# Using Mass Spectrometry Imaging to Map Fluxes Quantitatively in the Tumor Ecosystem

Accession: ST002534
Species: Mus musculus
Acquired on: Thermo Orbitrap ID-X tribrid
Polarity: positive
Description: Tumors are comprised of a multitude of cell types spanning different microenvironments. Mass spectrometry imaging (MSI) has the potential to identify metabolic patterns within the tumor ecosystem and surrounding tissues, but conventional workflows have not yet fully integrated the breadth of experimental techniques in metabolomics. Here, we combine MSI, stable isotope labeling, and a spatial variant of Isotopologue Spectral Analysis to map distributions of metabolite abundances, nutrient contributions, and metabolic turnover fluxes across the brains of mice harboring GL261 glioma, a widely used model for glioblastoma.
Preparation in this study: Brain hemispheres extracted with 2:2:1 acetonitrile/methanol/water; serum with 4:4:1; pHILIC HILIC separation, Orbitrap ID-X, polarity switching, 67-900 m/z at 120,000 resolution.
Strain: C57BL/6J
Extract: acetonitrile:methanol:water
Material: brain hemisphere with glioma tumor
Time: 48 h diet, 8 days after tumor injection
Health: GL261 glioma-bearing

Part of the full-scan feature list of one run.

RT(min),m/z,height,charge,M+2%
3.10,150.112,4.1e3,-,-
3.10,80.037,3.6e3,-,-
3.10,765.526,3.6e3,-,-
3.10,536.165,3.2e3,-,-
3.10,142.086,2.8e3,-,-
3.13,140.054,3.9e4,-,-
3.13,223.111,9.0e3,-,-
3.13,90.091,8.3e3,-,-
3.13,657.235,8.0e3,-,-
3.13,191.103,6.7e3,-,-
3.13,86.060,6.0e3,-,-
3.13,166.070,5.1e3,-,-
3.13,275.075,4.3e3,-,-
3.13,170.086,3.9e3,-,-
3.13,245.077,3.8e3,-,-
3.13,748.616,2.9e3,-,-
3.17,221.145,2.7e4,-,-
3.17,93.045,1.1e4,-,-
3.17,113.035,1.0e4,-,-
3.17,274.092,1.0e4,-,-
3.17,80.045,7.5e3,-,-
3.17,85.028,7.1e3,-,-
3.17,135.067,7.1e3,-,-
3.17,107.060,6.1e3,-,-
3.17,200.093,6.0e3,-,-
3.17,231.108,5.9e3,-,-
3.17,111.055,5.3e3,-,-
3.17,292.102,5.1e3,-,-
3.17,249.106,3.3e3,-,-
3.17,115.041,3.1e3,-,-
3.17,191.084,3.0e3,-,-
3.17,768.612,3.0e3,-,-
3.17,77.013,2.8e3,-,-
3.20,224.114,1.6e4,-,-
3.20,226.121,1.4e4,-,-
3.20,225.118,1.3e4,-,-
3.20,123.100,1.0e4,-,-
3.20,227.124,1.0e4,-,-
3.20,222.108,8.3e3,-,-
3.20,244.264,8.1e3,-,-
